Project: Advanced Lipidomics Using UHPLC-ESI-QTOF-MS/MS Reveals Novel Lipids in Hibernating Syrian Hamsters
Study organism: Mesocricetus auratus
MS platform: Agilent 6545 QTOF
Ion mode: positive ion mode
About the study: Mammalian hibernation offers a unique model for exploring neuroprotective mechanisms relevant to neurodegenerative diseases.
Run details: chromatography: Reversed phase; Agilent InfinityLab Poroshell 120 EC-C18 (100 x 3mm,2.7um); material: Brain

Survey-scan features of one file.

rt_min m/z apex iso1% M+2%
14.55 107.967 4.6e2 - -
14.56 897.731 6.4e2 62 -
14.56 904.822 5.3e2 - -
14.56 908.775 4.7e2 - -
14.57 923.746 7.5e2 72 -
14.57 401.348 5.1e2 - -
14.57 855.740 6.1e2 85 -
14.57 456.285 4.9e2 - -
14.58 881.757 6.7e2 60 -
14.59 829.725 1.9e3 56 -
14.60 850.785 1.5e3 - -
14.61 845.699 1.8e3 53 22
14.61 871.715 6.3e2 - -
14.61 178.134 5.3e2 - -
14.61 230.248 4.8e2 - -
14.62 392.288 5.4e2 - -
14.67 591.024 6.4e2 - -
14.68 449.396 4.6e2 - -
14.70 227.001 4.5e2 - -
14.70 463.317 5.1e2 - -
14.71 557.446 5.3e2 - -
14.72 421.362 4.8e2 - -
14.72 339.001 5.8e2 - -
14.73 429.378 4.9e2 - -
14.74 325.227 4.7e2 - -
14.77 843.740 5.1e2 - -
14.77 294.206 4.7e2 - -
14.77 615.487 5.2e2 - -
14.77 238.094 4.6e2 - -
14.78 198.185 1.6e3 - -
14.80 284.993 7.7e2 - -
14.81 370.991 5.3e2 - -
14.82 590.464 4.9e2 - -
14.83 157.141 4.9e2 - -
14.84 399.022 4.7e2 - -
14.86 182.165 7.9e2 - -
14.86 172.115 4.9e2 - -
14.86 198.993 7.2e2 - -
14.86 311.007 4.6e2 - -
14.87 905.827 8.0e2 - -
14.87 142.141 4.9e2 - -
14.87 143.125 4.8e2 - -
14.88 385.179 5.3e2 - -
14.89 395.356 4.8e2 - -
14.89 445.381 4.7e2 - -
14.90 859.715 5.6e2 - -
14.90 350.326 5.4e2 - -
14.91 377.330 5.0e2 - -
14.91 931.843 4.9e2 - -
14.91 541.450 4.6e2 - -
14.92 838.784 1.1e3 65 -
14.92 107.966 4.9e2 - -
14.92 607.018 4.9e2 - -
14.93 906.833 6.0e2 - -
14.93 196.181 4.9e2 - -
14.94 428.374 5.3e2 - -
14.95 226.988 5.4e2 - -
14.96 151.096 5.9e2 - -
14.99 169.170 7.0e2 - -
15.01 128.125 5.9e2 - -
15.02 401.348 6.2e2 - -
15.03 230.248 4.6e2 - -
15.03 423.337 4.7e2 - -
15.04 285.030 5.0e2 - -
15.05 300.202 8.1e2 - -
15.05 226.991 4.7e2 - -
15.06 784.981 4.7e2 - -
15.06 100.076 7.1e2 - -
15.07 564.359 6.1e2 - -
15.07 234.185 4.8e2 - -
15.09 644.995 6.6e2 - -
15.13 283.175 1.0e3 - -
15.14 140.143 4.8e2 - -
15.15 142.140 5.2e2 - -
15.17 445.381 5.3e2 - -
15.17 327.000 4.6e2 - -
15.20 672.525 4.6e2 - -
15.20 920.847 1.1e3 - -
15.20 452.993 4.7e2 - -
15.21 946.862 8.7e2 49 -
15.21 904.832 5.1e2 75 -
15.23 919.843 1.8e3 - -
15.23 945.859 1.4e3 - -
15.23 878.816 7.0e2 - -
15.23 858.760 5.9e2 - -
15.23 377.330 5.5e2 - -
15.23 921.852 5.4e2 - -
15.25 852.801 2.2e3 - -
15.25 873.730 1.2e3 - -
15.26 857.756 1.1e3 - -
15.27 853.804 1.2e3 48 -
15.27 874.733 6.9e2 - -
15.27 104.107 5.8e2 - -
15.28 644.494 6.5e2 - -
15.28 327.001 4.8e2 - -
15.29 157.140 5.1e2 - -
15.30 327.201 5.3e2 - -
15.31 114.110 7.4e2 - -
15.32 497.425 5.9e2 - -
15.32 665.460 4.6e2 - -
15.34 128.126 5.1e2 - -
15.34 670.988 4.7e2 - -
15.35 388.317 5.7e2 - -
15.36 537.394 4.7e2 - -
15.36 370.991 4.7e2 - -
15.38 216.959 5.4e2 - -
15.39 234.185 4.8e2 - -
15.39 435.266 4.8e2 - -
15.39 463.317 4.6e2 - -
15.41 605.455 4.7e2 - -
15.43 159.037 5.7e2 - -
15.46 423.337 4.7e2 - -
15.49 128.125 5.1e2 - -
15.50 409.320 4.9e2 - -
15.55 143.125 6.3e2 - -
15.55 131.162 5.5e2 - -
15.58 151.096 6.0e2 - -
15.60 908.848 6.5e2 - -
15.60 453.398 4.9e2 - -
15.60 866.813 5.1e2 - -
15.60 399.023 5.0e2 - -
15.61 907.844 1.0e3 - -
15.65 101.107 8.9e2 - -
15.67 142.141 6.0e2 - -
15.67 332.331 1.8e3 - -
15.68 128.126 5.0e2 - -
15.70 157.140 4.6e2 - -
15.71 456.285 4.8e2 - -
15.71 267.017 4.6e2 - -
15.74 327.381 4.7e2 - -
15.75 764.573 5.3e2 - -
15.75 226.989 5.2e2 - -
15.75 405.368 4.9e2 - -
15.76 327.002 5.0e2 - -
15.76 641.590 4.7e2 - -
15.79 227.000 5.0e2 - -
15.79 196.181 5.3e2 - -
15.80 128.126 6.4e2 - -
15.80 388.317 5.5e2 - -
15.81 881.564 4.7e2 - -
15.83 143.125 6.1e2 - -
15.83 607.018 4.9e2 - -
15.85 435.266 5.0e2 - -
15.85 401.347 4.7e2 - -
15.86 512.415 1.5e3 - -
15.91 100.112 5.5e2 - -
15.91 312.362 4.7e2 - -
15.91 688.520 5.1e2 50 -
15.92 107.966 5.8e2 - -
15.93 157.141 4.8e2 - -
15.93 463.317 4.7e2 - -
15.93 377.331 5.3e2 - -
15.94 100.076 5.8e2 - -
15.94 425.366 4.6e2 - -
15.95 112.112 1.4e3 - -
15.95 131.162 5.8e2 - -
15.97 906.849 4.9e2 75 -
15.97 443.343 4.8e2 - -
15.98 947.875 1.2e3 - -
15.98 104.107 5.0e2 - -
15.98 385.178 4.7e2 - -
16.00 948.878 7.8e2 - -
16.01 588.984 5.3e2 - -
16.01 230.248 4.7e2 - -
16.02 885.788 1.1e3 53 -
16.03 901.762 1.1e3 - -
16.04 572.991 5.1e2 - -
16.04 902.765 7.1e2 - -
16.04 409.321 5.5e2 - -
16.05 128.126 6.3e2 - -
16.07 152.144 8.8e2 - -
16.09 377.330 5.1e2 - -
16.09 107.967 5.1e2 - -
16.12 151.096 4.7e2 - -
16.13 784.981 4.5e2 - -
16.15 128.125 6.1e2 - -
16.15 557.446 5.5e2 - -
16.15 401.348 4.6e2 - -
16.16 241.040 1.4e3 - -
16.18 118.123 5.0e2 - -
16.19 327.201 5.7e2 - -
16.20 242.284 4.6e2 - -
16.21 216.959 4.5e2 - -
16.23 126.128 9.5e2 - -
16.24 360.362 7.1e2 - -
16.25 285.335 5.2e2 - -
16.26 131.162 6.6e2 - -
16.27 403.361 9.0e2 - -
16.28 100.076 5.7e2 - -
16.29 506.389 6.7e2 - -
16.30 100.112 5.8e2 - -
16.30 935.874 7.8e2 - -
16.30 660.990 5.8e2 - -
16.31 479.405 5.1e2 - -
16.32 196.181 5.5e2 - -
16.33 445.381 5.5e2 - -
16.33 104.107 5.0e2 - -
16.33 256.998 7.3e2 - -
16.34 463.316 5.0e2 - -
16.34 157.140 6.0e2 - -
